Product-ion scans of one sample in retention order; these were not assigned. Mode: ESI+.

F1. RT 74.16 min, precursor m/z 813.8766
797.100 6
796.079 100
778.037 4
758.118 12
755.962 5
753.891 5
744.003 6
738.029 4
730.023 13
715.971 8
712.032 3
702.022 9
687.943 7
673.963 8
659.909 8
645.959 6
631.924 7
617.917 9
603.844 8
589.878 6
575.892 4
561.853 7
559.735 7
547.824 7
545.883 4
533.680 6
531.732 40
519.812 7
505.756 6
503.746 6
477.663 6
475.722 6
463.699 6
449.731 7
393.481 6
184.128 16

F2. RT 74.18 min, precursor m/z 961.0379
945.204 4
944.162 100
943.264 56
942.305 18
931.235 2
930.323 3
928.445 4
926.298 87
925.382 7
924.406 3
914.369 3
913.308 3
908.324 9
905.257 6
904.276 3
903.286 4
902.443 3
901.382 3
900.330 10
899.357 9
898.294 3
891.325 3
887.313 2
662.926 3
661.990 2
661.043 3
636.930 2
635.868 2
634.913 6
607.965 3
606.907 11
605.859 2
577.896 3
576.919 2
245.251 3
203.240 3

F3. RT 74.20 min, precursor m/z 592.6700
592.949 1
592.907 1
592.863 1
592.674 100
592.512 1
592.473 1
592.427 1
592.384 1
592.342 1
591.663 13

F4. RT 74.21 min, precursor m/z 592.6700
592.942 100
592.018 17

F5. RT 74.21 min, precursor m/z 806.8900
806.896 100
788.885 4
787.883 1
357.392 1
356.388 1
329.361 1
328.356 1
302.332 4
301.329 18
300.326 19
298.338 1
297.334 4
296.331 5
283.319 2
282.315 2
273.298 1
272.295 2

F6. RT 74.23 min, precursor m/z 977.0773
960.237 5
959.321 100
958.430 7
942.249 11
941.352 9
922.198 7
703.862 8
677.881 8
675.884 4
605.750 2
577.787 7

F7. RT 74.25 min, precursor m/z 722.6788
703.785 9
690.378 4
632.705 100
576.640 21
548.579 4
471.427 3
410.219 4
409.165 4
352.394 9
338.378 14
278.843 4
278.693 4
217.819 5
170.893 4
157.856 3
133.086 9
94.917 4

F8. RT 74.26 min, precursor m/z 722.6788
706.840 2
705.738 54
704.939 32
704.013 19
688.044 2
677.363 2
665.953 3
664.741 5
663.796 3
662.982 4
662.194 4
634.956 3
634.075 2
632.909 100
625.791 3
622.958 4
605.831 2
605.002 3
596.746 3
577.891 2
576.866 14
526.746 2
400.679 3
370.727 4
357.662 4
219.175 3

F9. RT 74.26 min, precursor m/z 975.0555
957.046 91
919.758 35
767.143 35
750.853 32
701.841 33
642.759 26
527.630 27
515.619 27
487.057 30
458.472 29
335.698 40
331.287 28
217.122 100
130.149 34
123.117 33
111.117 43
109.992 29
109.101 65
97.102 54

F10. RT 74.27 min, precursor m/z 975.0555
959.367 2
958.317 100
957.369 53
956.538 26
943.270 3
941.382 4
940.347 82
939.372 9
930.252 3
922.418 12
921.641 2
920.184 7
919.219 5
918.242 3
917.228 5
916.249 4
915.351 5
914.341 3
900.469 4
899.631 3
861.309 2
789.358 4
718.037 3
705.976 3
703.955 4
677.969 4
675.953 20
662.988 2
651.850 4
649.940 4
648.909 3
622.004 3
620.010 2
606.971 4

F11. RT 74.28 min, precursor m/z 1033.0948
976.873 39
943.024 8
805.308 8
791.391 7
697.763 7
628.608 6
583.017 8
474.580 8
452.696 8
360.796 7
310.155 8
204.103 14
184.073 100
173.882 7
173.223 6
171.207 6
161.169 8
109.101 9

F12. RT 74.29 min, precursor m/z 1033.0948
1016.223 29
1015.293 100
1014.539 14
1000.955 4
1000.063 47
998.554 11
997.711 11
990.588 5
984.248 10
980.407 5
977.151 64
976.208 4
975.245 11
974.196 5
973.143 7
970.332 12
963.287 9
962.239 5
936.501 3
935.382 6
921.219 7
906.983 9
892.152 5
800.105 5
795.091 5
781.138 7
780.217 4
777.157 12
776.045 10
732.044 4
725.613 5
710.904 4
703.869 5
677.035 4
598.710 4
472.270 5

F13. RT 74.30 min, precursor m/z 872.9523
856.209 50
855.223 100
854.384 12
845.247 3
841.175 4
838.198 13
836.998 6
831.291 6
830.436 3
817.165 7
816.128 8
815.239 14
813.274 4
775.057 14
733.057 3
687.889 14
636.910 45
618.988 3
616.881 5
604.852 3
588.914 8
573.810 4
566.925 3
560.849 9
536.800 5
494.779 3

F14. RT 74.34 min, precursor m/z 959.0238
942.250 30
941.284 22
940.293 9
925.248 2
924.206 100
922.847 3
906.268 9
885.313 3
538.764 3

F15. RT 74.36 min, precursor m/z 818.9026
802.113 46
801.090 100
633.839 7
590.887 6
562.798 17
534.815 7
506.737 6

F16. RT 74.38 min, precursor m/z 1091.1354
1091.143 29
1034.944 16
1033.933 4
978.882 100
977.884 11
922.820 34
921.818 7
866.764 4
629.520 5
610.679 2
517.388 3
431.338 3
222.913 2
131.070 4
123.117 4
113.059 3
109.101 4
97.101 3
95.085 4

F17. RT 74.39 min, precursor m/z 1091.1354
1073.374 7
1072.414 3
1036.236 3
1035.235 100
1034.250 11
990.381 2
979.065 13

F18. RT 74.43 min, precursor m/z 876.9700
859.383 7
858.411 100
648.110 4
620.030 16
619.023 6
591.995 15
590.980 6
563.950 18
562.941 10

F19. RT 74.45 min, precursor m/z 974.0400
957.282 100
956.327 80
955.358 45
944.430 5
943.385 7
942.426 7
941.343 4
940.308 4
939.316 60
938.318 22
937.369 3
929.248 5
928.244 6
921.430 16
918.166 7
917.187 10
916.204 4
915.448 6
914.324 9
913.346 6
900.338 9
886.479 4
830.307 4
718.013 10
716.984 16
705.083 4
650.954 8
649.841 9
648.895 7
634.073 3
631.984 4
618.879 4
606.923 7
510.753 7
368.667 4
283.315 4

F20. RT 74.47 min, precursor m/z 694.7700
677.138 7
676.127 100
381.687 9
380.687 7
352.651 7

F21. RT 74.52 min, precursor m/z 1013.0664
1005.229 3
998.571 3
997.337 23
996.327 100
995.401 12
986.412 4
984.377 5
982.403 5
981.451 2
980.396 4
979.439 7
978.446 12
972.352 3
969.352 3
968.419 3
966.420 3
958.339 39
957.347 3
956.198 5
955.287 6
954.041 12
942.355 4
940.326 4
939.329 3
938.313 3
933.211 2
926.179 3
924.276 3
888.310 3
886.430 2
842.939 2
748.108 2
672.908 2
645.866 2
577.870 2
564.978 2

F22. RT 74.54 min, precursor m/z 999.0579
982.412 9
981.332 100
969.370 2
967.315 2
964.403 4
963.368 10
957.393 4
943.283 9
942.346 3
941.381 4
939.325 8
923.303 3
897.211 2
815.109 3
731.076 2
714.944 3

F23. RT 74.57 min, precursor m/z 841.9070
825.065 11
824.051 100
786.114 7
784.034 4
772.094 8
754.074 3
744.024 6
730.059 6
716.004 7
702.078 5
688.008 7
673.947 6
659.993 4
645.923 7
631.985 5
617.844 4
613.864 3
603.840 10
589.782 9
587.861 4
575.830 6
573.947 3
561.773 6
559.833 13
547.906 5
531.796 4
519.774 3
517.736 5
505.779 5
491.736 3
477.785 4
463.664 5
435.681 4
337.402 5
336.418 3
184.109 9

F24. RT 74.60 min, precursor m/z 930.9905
914.270 100
913.393 11
912.383 2
896.305 3
695.087 3
631.910 3
594.922 2
575.898 4

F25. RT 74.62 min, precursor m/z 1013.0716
996.250 15
995.297 100
983.442 4
981.471 7
978.390 10
977.274 8
971.452 5
967.384 4
957.330 30
956.216 3
955.384 3
953.220 8
939.411 2
937.209 3
929.405 2
855.245 3
747.145 3
689.351 2
466.804 3

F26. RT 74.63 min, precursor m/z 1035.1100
1018.429 10
1017.368 100
1016.622 14
1007.288 3
1003.220 4
1002.282 14
1001.472 13
1000.237 3
999.236 8
993.389 3
989.315 4
979.171 71
978.217 7
977.456 3
976.082 5
975.170 7
970.407 4
964.743 5
961.404 3
947.299 4
942.228 3
937.211 4
924.286 3
923.310 6
911.154 4
909.342 6
866.102 3
811.021 5
710.008 4
666.986 4
665.964 59
664.812 35
620.905 3
615.870 4
614.800 4
593.744 4

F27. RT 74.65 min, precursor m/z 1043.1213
1026.315 20
1025.356 100
1024.392 7
1015.436 4
1008.318 4
1007.227 9
1001.139 6
997.430 3
996.491 14
995.650 3
987.269 16
986.274 2
985.444 3
983.375 9
981.359 3
965.805 3
958.331 3
940.935 3
931.561 3
815.457 2
791.668 3
786.893 3
771.966 3
769.867 3
746.054 5
744.003 6
741.965 5
721.192 2
717.918 2
716.043 2
692.020 3
687.935 2
663.663 3
629.869 6
575.686 3
549.513 4

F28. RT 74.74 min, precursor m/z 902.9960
886.208 97
885.297 100
884.237 38
873.354 5
871.346 6
844.968 7
843.017 7
666.973 59
665.953 26
650.828 9
648.022 4
647.023 5
618.953 5
605.850 4
603.869 36
603.215 8
595.842 7
594.845 22
591.870 5
590.893 12
589.931 9
589.023 5
576.880 9
575.884 7
547.862 10

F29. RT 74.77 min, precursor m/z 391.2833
280.231 3
279.237 100
261.065 23
167.035 21
149.103 100
113.123 31

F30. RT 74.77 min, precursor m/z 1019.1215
859.472 75
779.117 74
767.707 88
693.390 90
587.621 100
471.843 67
448.532 74
384.387 82
197.781 77

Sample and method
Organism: Homo sapiens
MS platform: LTQ Orbitrap Velos
Treatment: icMERS-CoV infection
Method: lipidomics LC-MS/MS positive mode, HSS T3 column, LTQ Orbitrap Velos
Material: primary human airway epithelial cells
Time: 0 h
Project: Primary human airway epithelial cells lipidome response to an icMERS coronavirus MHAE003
